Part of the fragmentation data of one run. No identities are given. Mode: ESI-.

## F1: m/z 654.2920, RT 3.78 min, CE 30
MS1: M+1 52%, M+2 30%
Peak m/z  INTENSITY
-------------------
594.2647  100
538.2428  34
654.2937  18
262.0013  8
451.2066  4

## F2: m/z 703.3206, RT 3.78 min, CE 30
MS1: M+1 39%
Peak m/z  INTENSITY
-------------------
305.1709  100
415.1425  68
599.2300  45

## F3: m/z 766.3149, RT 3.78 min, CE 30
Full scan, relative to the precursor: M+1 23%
Peak m/z  INTENSITY
-------------------
61.9878   100

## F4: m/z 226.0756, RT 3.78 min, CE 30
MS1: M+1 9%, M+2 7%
Peak m/z  INTENSITY
-------------------
152.0404  100
59.0148   82
79.9587   35

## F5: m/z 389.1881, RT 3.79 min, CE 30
Peak m/z  INTENSITY
-------------------
59.0130   100
61.9896   20

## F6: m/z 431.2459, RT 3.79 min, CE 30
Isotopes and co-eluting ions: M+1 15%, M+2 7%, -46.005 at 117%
Peak m/z  INTENSITY
-------------------
357.2036  100
325.2175  95
387.2188  87
357.2162  83
57.9802   54
59.0149   27

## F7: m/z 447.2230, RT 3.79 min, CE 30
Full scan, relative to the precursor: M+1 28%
Peak m/z  INTENSITY
-------------------
417.2021  100
280.0483  72
261.1342  41
245.1302  22
301.1161  18
216.0696  12
139.0865  10
136.9927  5
447.2254  4

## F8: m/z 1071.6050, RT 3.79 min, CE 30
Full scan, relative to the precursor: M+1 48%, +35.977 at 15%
Peak m/z  INTENSITY
-------------------
1071.6196 100
795.4268  39

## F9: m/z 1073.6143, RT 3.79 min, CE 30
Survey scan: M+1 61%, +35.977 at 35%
Peak m/z  INTENSITY
-------------------
1073.6284 100
797.4268  10
541.1852  6

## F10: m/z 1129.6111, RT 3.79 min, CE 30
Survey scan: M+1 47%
Peak m/z  INTENSITY
-------------------
1069.5819 100
1069.6184 50
813.4005  19
813.4245  19

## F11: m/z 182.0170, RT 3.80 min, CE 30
Peak m/z  INTENSITY
-------------------
79.9574   100
136.9961  29
80.9678   15
86.0646   7

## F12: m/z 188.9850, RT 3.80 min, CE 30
Peak m/z  INTENSITY
-------------------
106.9866  100
59.0176   25

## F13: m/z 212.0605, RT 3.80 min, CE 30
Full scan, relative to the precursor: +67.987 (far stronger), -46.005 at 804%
Peak m/z  INTENSITY
-------------------
61.9893   100
45.0019   45
152.0405  42
79.9555   38

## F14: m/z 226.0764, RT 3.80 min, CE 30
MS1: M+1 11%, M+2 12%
Peak m/z  INTENSITY
-------------------
152.0387  100
59.0141   97
79.9573   42

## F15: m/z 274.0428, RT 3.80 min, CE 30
Peak m/z  INTENSITY
-------------------
106.9810  100
79.9587   12

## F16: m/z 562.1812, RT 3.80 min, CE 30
Peak m/z  INTENSITY
-------------------
437.2626  100
166.0554  85
228.0571  52
106.9786  38
274.0433  38
184.0612  25
226.0895  21
334.9629  17
60.9965   14
226.0763  14

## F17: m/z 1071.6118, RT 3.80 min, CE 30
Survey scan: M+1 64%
Peak m/z  INTENSITY
-------------------
1071.6093 100
817.3916  12
228.0603  8

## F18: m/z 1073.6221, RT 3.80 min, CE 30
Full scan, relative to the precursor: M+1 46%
Peak m/z  INTENSITY
-------------------
1073.6055 100
1073.6472 89
1073.7070 21

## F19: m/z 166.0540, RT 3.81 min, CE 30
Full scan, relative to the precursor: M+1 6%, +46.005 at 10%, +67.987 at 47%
Peak m/z  INTENSITY
-------------------
79.9584   100
108.0197  5

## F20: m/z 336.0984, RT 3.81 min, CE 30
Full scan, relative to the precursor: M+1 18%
Peak m/z  INTENSITY
-------------------
319.0695  100
317.0521  60
277.0612  59
160.0443  52
159.0320  37
301.0529  36
275.0806  20
304.0504  15
291.0714  15
318.0573  8
159.0424  7
307.0847  5
300.0579  5

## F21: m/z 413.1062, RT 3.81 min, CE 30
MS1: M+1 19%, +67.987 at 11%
Peak m/z  INTENSITY
-------------------
152.0372  100
168.0662  85
150.0520  66
61.9901   49
138.0575  36
142.0314  18
114.0530  16

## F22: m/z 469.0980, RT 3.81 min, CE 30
Peak m/z  INTENSITY
-------------------
231.0289  100
263.0566  74
469.0927  44
112.9890  35
203.0378  29
145.0315  18
84.9934   14
59.0144   12

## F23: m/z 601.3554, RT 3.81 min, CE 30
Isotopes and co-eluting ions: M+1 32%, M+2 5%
Peak m/z  INTENSITY
-------------------
601.3598  100
557.3280  36
513.2905  4
513.3105  2
496.9644  1

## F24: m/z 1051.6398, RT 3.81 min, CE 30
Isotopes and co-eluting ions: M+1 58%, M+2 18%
Peak m/z  INTENSITY
-------------------
1051.6359 100
797.4111  4
813.4197  4
795.3824  4
559.2012  2
541.1888  1
397.1489  1
795.4065  1
601.3568  1
815.4073  1
541.1610  1
797.3885  1

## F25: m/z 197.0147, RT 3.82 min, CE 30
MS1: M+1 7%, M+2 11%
Peak m/z  INTENSITY
-------------------
59.0141   100
78.9885   93
137.0314  91
76.9699   91
80.9686   70
178.9887  70

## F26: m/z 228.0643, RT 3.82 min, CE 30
Peak m/z  INTENSITY
-------------------
79.9575   100
154.0353  37
106.9810  32
59.0133   30
60.9931   16
81.9532   13
166.0514  6
151.0330  5
136.0101  5
152.0352  4
80.9670   4

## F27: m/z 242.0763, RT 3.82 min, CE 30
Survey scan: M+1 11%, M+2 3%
Peak m/z  INTENSITY
-------------------
61.9890   100

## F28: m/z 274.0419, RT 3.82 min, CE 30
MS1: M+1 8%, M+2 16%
Peak m/z  INTENSITY
-------------------
106.9806  100
59.0154   6
145.0640  6

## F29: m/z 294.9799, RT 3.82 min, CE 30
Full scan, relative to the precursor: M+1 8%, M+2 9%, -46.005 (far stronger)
Peak m/z  INTENSITY
-------------------
136.9921  100
78.9888   20
78.9829   17

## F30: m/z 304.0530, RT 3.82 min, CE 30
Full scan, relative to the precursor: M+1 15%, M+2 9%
Peak m/z  INTENSITY
-------------------
136.9909  100
78.9863   38
61.9888   10
63.9626   9
106.9834  7
80.9685   5

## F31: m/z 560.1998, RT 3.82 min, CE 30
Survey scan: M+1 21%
Peak m/z  INTENSITY
-------------------
226.0742  100
152.0379  41
152.0451  12
59.0135   5
59.0187   3

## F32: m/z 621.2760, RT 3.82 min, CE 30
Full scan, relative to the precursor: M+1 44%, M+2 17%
Peak m/z  INTENSITY
-------------------
577.2502  100
621.2764  54
577.2822  9

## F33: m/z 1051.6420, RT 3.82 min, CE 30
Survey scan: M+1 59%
Peak m/z  INTENSITY
-------------------
1051.6451 100
797.4266  5
795.4097  4
813.4225  2
541.1837  2
815.4337  2
797.4042  1
541.1563  1
797.3638  1

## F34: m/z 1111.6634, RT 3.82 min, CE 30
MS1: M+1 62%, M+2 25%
Peak m/z  INTENSITY
-------------------
1051.6494 100

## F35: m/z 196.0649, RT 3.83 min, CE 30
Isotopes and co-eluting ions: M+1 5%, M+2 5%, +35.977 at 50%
Peak m/z  INTENSITY
-------------------
80.9691   100

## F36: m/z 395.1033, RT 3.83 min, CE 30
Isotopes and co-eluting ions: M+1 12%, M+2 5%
Peak m/z  INTENSITY
-------------------
166.0525  100
274.9408  50
106.9830  47
154.0351  44
335.0727  30
112.9885  25
152.0466  23
334.9606  21
59.0143   12
152.0357  11
335.0847  8
79.9563   8
136.0115  8
187.0049  6
60.9946   5

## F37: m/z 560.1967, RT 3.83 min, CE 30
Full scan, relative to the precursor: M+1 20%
Peak m/z  INTENSITY
-------------------
226.0762  100
152.0357  45
59.0155   3

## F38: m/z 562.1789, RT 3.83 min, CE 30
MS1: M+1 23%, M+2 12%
Peak m/z  INTENSITY
-------------------
166.0564  100
228.0532  32
226.0715  28
106.9831  16
228.0693  12
334.9478  11
274.0280  10
184.0670  8
154.0370  7
60.9927   3

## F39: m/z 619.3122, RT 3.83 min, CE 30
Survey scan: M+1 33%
Peak m/z  INTENSITY
-------------------
619.3146  100
575.2872  40
531.2579  1

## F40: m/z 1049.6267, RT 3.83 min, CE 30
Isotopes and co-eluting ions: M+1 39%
Peak m/z  INTENSITY
-------------------
1049.6329 100
795.3635  13
795.4061  10
795.4264  10
619.3162  8
575.2873  3
839.4000  3
575.3075  2
813.3951  1

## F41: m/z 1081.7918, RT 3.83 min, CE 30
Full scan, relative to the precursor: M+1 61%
Peak m/z  INTENSITY
-------------------
1081.7957 100
1049.6481 7

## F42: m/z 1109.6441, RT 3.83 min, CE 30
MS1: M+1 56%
Peak m/z  INTENSITY
-------------------
1049.6312 100
1049.7058 8
1081.7928 3

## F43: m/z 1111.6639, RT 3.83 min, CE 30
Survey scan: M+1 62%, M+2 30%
Peak m/z  INTENSITY
-------------------
1051.6478 100

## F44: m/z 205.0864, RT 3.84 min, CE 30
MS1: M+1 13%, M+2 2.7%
Peak m/z  INTENSITY
-------------------
59.0160   100

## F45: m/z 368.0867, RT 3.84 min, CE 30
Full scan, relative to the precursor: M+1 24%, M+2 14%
Peak m/z  INTENSITY
-------------------
201.0264  100
59.0141   27
157.0371  5

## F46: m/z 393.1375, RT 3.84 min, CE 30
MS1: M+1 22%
Peak m/z  INTENSITY
-------------------
152.0378  100
59.0153   26

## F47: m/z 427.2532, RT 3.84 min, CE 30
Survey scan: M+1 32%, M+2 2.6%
Peak m/z  INTENSITY
-------------------
227.1414  100
383.2321  70
130.0907  25
183.1476  24
211.1577  21
383.2142  14
383.2439  14
171.0802  9
155.0837  9

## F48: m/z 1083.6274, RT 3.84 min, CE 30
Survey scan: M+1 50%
Peak m/z  INTENSITY
-------------------
1023.6124 100
795.4164  9
769.3745  5
647.3408  5
647.3052  4

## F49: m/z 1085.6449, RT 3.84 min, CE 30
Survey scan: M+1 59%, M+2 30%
Peak m/z  INTENSITY
-------------------
1025.6340 100
769.3965  4
797.4244  3

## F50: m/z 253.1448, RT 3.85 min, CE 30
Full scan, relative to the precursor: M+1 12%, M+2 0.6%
Peak m/z  INTENSITY
-------------------
61.9882   100
174.9364  53
163.1057  17

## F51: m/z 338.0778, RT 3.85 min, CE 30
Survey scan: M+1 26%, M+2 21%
Peak m/z  INTENSITY
-------------------
80.9650   100
59.0130   89
248.9850  84
248.9702  56
162.9597  45
141.0214  42
136.9934  42

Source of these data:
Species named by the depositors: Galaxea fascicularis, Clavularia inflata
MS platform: ABI Sciex 6600 TripleTOF
Preparation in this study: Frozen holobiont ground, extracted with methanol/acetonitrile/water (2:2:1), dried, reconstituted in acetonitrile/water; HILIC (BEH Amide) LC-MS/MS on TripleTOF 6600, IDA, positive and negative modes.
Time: 72 h
Material: whole coral holobiont
Treatment: control (27 °C)
Method: HILIC, negative mode
This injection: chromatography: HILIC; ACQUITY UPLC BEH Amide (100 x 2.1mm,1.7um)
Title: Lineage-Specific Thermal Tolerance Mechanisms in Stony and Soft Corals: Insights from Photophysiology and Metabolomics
